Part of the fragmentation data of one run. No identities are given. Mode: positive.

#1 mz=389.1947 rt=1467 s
56.8979 (Intensität 24)
70.9620 (Intensität 21)
71.9635 (Intensität 30)
77.9171 (Intensität 23)
91.8639 (Intensität 23)
136.0446 (Intensität 37)
197.9900 (Intensität 89)
215.0403 (Intensität 27)
216.0023 (Intensität 100)
271.9690 (Intensität 26)

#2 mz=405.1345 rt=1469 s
115.9638 (Intensität 94)
128.0001 (Intensität 10)
130.9997 (Intensität 11)
133.9744 (Intensität 100)
140.0002 (Intensität 8)
142.9998 (Intensität 13)
145.0156 (Intensität 32)
155.0362 (Intensität 10)
155.9952 (Intensität 21)
156.9904 (Intensität 14)
158.0108 (Intensität 6)
161.0105 (Intensität 11)
173.0467 (Intensität 12)
181.0518 (Intensität 6)
211.0987 (Intensität 16)
213.9312 (Intensität 18)
231.9417 (Intensität 29)
241.1096 (Intensität 10)

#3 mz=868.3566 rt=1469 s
152.0618 (Intensität 14)
153.0697 (Intensität 34)
167.0517 (Intensität 11)
169.0673 (Intensität 49)
177.0718 (Intensität 13)
227.0880 (Intensität 19)
229.0674 (Intensität 100)
245.0988 (Intensität 16)
247.0779 (Intensität 24)
285.0094 (Intensität 11)
342.9972 (Intensität 10)
344.9803 (Intensität 34)
345.0053 (Intensität 33)
346.9538 (Intensität 16)
402.9950 (Intensität 15)
419.0258 (Intensität 17)
421.0062 (Intensität 38)
495.0586 (Intensität 17)

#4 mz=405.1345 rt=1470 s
115.9638 (Intensität 86)
128.0003 (Intensität 11)
130.9998 (Intensität 8)
133.9743 (Intensität 100)
139.9995 (Intensität 9)
143.0001 (Intensität 10)
145.0155 (Intensität 33)
155.0363 (Intensität 9)
155.9951 (Intensität 25)
156.9904 (Intensität 15)
159.0318 (Intensität 6)
161.0104 (Intensität 13)
173.0470 (Intensität 15)
181.0526 (Intensität 7)
211.0991 (Intensität 17)
213.9307 (Intensität 18)
231.9415 (Intensität 27)
241.1083 (Intensität 11)

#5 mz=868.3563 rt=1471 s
152.0615 (Intensität 14)
153.0694 (Intensität 32)
169.0675 (Intensität 44)
171.0794 (Intensität 11)
177.0728 (Intensität 11)
195.0821 (Intensität 10)
227.0891 (Intensität 18)
229.0674 (Intensität 100)
245.0981 (Intensität 18)
247.0785 (Intensität 22)
344.9810 (Intensität 39)
345.0031 (Intensität 37)
346.9555 (Intensität 16)
402.9974 (Intensität 16)
419.0294 (Intensität 14)
421.0069 (Intensität 28)
479.0274 (Intensität 9)
495.0616 (Intensität 12)

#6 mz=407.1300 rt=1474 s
115.9636 (Intensität 16)
117.9591 (Intensität 96)
129.9948 (Intensität 10)
132.9953 (Intensität 10)
133.9746 (Intensität 17)
135.9697 (Intensität 100)
144.9952 (Intensität 14)
147.0111 (Intensität 32)
157.0306 (Intensität 8)
157.9904 (Intensität 20)
158.9856 (Intensität 12)
163.0059 (Intensität 13)
165.0207 (Intensität 8)
175.0425 (Intensität 11)
213.0929 (Intensität 13)
215.9265 (Intensität 22)
233.9365 (Intensität 27)
243.1030 (Intensität 9)

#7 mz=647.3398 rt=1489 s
142.9380 (Intensität 3)
180.9564 (Intensität 3)
208.9569 (Intensität 2)
282.7844 (Intensität 2)
343.1307 (Intensität 2)
345.1305 (Intensität 2)
385.1775 (Intensität 39)
440.4843 (Intensität 2)
455.3327 (Intensität 10)
471.3245 (Intensität 2)
474.6882 (Intensität 2)
527.3898 (Intensität 100)
647.3392 (Intensität 78)

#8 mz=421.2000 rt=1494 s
51.9983 (Intensität 6)
61.9982 (Intensität 5)
112.0341 (Intensität 6)
114.9413 (Intensität 5)
136.9993 (Intensität 13)
155.0096 (Intensität 15)
163.9126 (Intensität 7)
242.2779 (Intensität 6)
253.9605 (Intensität 6)
295.9245 (Intensität 6)
341.2646 (Intensität 9)
375.1678 (Intensität 18)
398.1825 (Intensität 32)
416.1943 (Intensität 100)
421.2031 (Intensität 11)

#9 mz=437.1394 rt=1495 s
191.0362 (Intensität 50)
193.0155 (Intensität 19)
205.0518 (Intensität 21)
207.0312 (Intensität 32)
217.0523 (Intensität 19)
218.0599 (Intensität 39)
219.0674 (Intensität 83)
231.0683 (Intensität 34)
232.0754 (Intensität 100)
233.0830 (Intensität 89)
246.0910 (Intensität 63)
273.1157 (Intensität 24)
274.1222 (Intensität 31)
311.0247 (Intensität 19)
334.1669 (Intensität 34)
409.1181 (Intensität 17)
414.1232 (Intensität 24)
432.1342 (Intensität 52)

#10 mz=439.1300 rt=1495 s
193.0314 (Intensität 38)
195.0111 (Intensität 21)
207.0468 (Intensität 20)
209.0265 (Intensität 30)
220.0549 (Intensität 37)
221.0625 (Intensität 80)
232.0755 (Intensität 18)
233.0632 (Intensität 35)
234.0703 (Intensität 100)
235.0783 (Intensität 86)
248.0857 (Intensität 60)
276.1169 (Intensität 22)
313.0189 (Intensität 24)
336.1626 (Intensität 32)
359.1877 (Intensität 21)
411.1139 (Intensität 24)
416.1191 (Intensität 23)
434.1295 (Intensität 59)

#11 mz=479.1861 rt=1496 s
191.0361 (Intensität 69)
203.0364 (Intensität 20)
205.0517 (Intensität 32)
207.0310 (Intensität 20)
217.0523 (Intensität 22)
246.0910 (Intensität 53)
247.0985 (Intensität 22)
260.1065 (Intensität 100)
261.1142 (Intensität 33)
274.1221 (Intensität 100)
275.1297 (Intensität 25)
282.9925 (Intensität 28)
288.1373 (Intensität 35)
297.0086 (Intensität 22)
301.0035 (Intensität 31)
316.1688 (Intensität 40)
451.1647 (Intensität 23)
474.1805 (Intensität 27)

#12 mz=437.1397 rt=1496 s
191.0364 (Intensität 26)
193.0158 (Intensität 20)
205.0521 (Intensität 16)
207.0313 (Intensität 23)
217.0525 (Intensität 15)
218.0602 (Intensität 38)
219.0676 (Intensität 83)
231.0682 (Intensität 34)
232.0756 (Intensität 100)
233.0833 (Intensität 61)
246.0913 (Intensität 46)
273.1160 (Intensität 20)
274.1227 (Intensität 21)
311.0248 (Intensität 23)
334.1675 (Intensität 23)
409.1181 (Intensität 24)
414.1234 (Intensität 20)
432.1342 (Intensität 41)

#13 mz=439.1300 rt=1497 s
193.0313 (Intensität 27)
207.0468 (Intensität 18)
209.0263 (Intensität 24)
220.0551 (Intensität 38)
221.0627 (Intensität 85)
233.0638 (Intensität 37)
234.0704 (Intensität 100)
235.0783 (Intensität 58)
248.0860 (Intensität 47)
275.1080 (Intensität 18)
276.1177 (Intensität 20)
313.0191 (Intensität 27)
333.1728 (Intensität 23)
336.1624 (Intensität 21)
359.1873 (Intensität 61)
411.1139 (Intensität 25)
416.1195 (Intensität 24)
434.1304 (Intensität 51)

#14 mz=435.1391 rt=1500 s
91.0540 (Intensität 6)
209.0246 (Intensität 4)
267.0839 (Intensität 4)
269.0984 (Intensität 6)
285.0937 (Intensität 5)
349.0522 (Intensität 4)
351.0731 (Intensität 4)
365.0706 (Intensität 5)
367.0637 (Intensität 12)
369.0804 (Intensität 32)
379.0835 (Intensität 5)
387.0902 (Intensität 7)
389.1064 (Intensität 31)
392.0965 (Intensität 5)
407.1170 (Intensität 100)
412.1222 (Intensität 30)
430.1328 (Intensität 21)
435.1375 (Intensität 5)

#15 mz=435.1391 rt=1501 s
91.0534 (Intensität 5)
267.0826 (Intensität 4)
269.0987 (Intensität 7)
270.1061 (Intensität 3)
285.0925 (Intensität 4)
351.0714 (Intensität 6)
365.0689 (Intensität 3)
367.0647 (Intensität 11)
369.0806 (Intensität 33)
379.0906 (Intensität 5)
387.0922 (Intensität 5)
389.1070 (Intensität 32)
392.0963 (Intensität 5)
394.1100 (Intensität 4)
407.1180 (Intensität 100)
412.1233 (Intensität 27)
430.1347 (Intensität 16)
435.1366 (Intensität 4)

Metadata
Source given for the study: environmental samples
MS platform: Q Exactive
Preparation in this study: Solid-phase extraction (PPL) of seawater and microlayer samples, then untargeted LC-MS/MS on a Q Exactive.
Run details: extract: solid-phase extraction (PPL); material: dissolved organic matter; setting: seaspray mesocosm
Title: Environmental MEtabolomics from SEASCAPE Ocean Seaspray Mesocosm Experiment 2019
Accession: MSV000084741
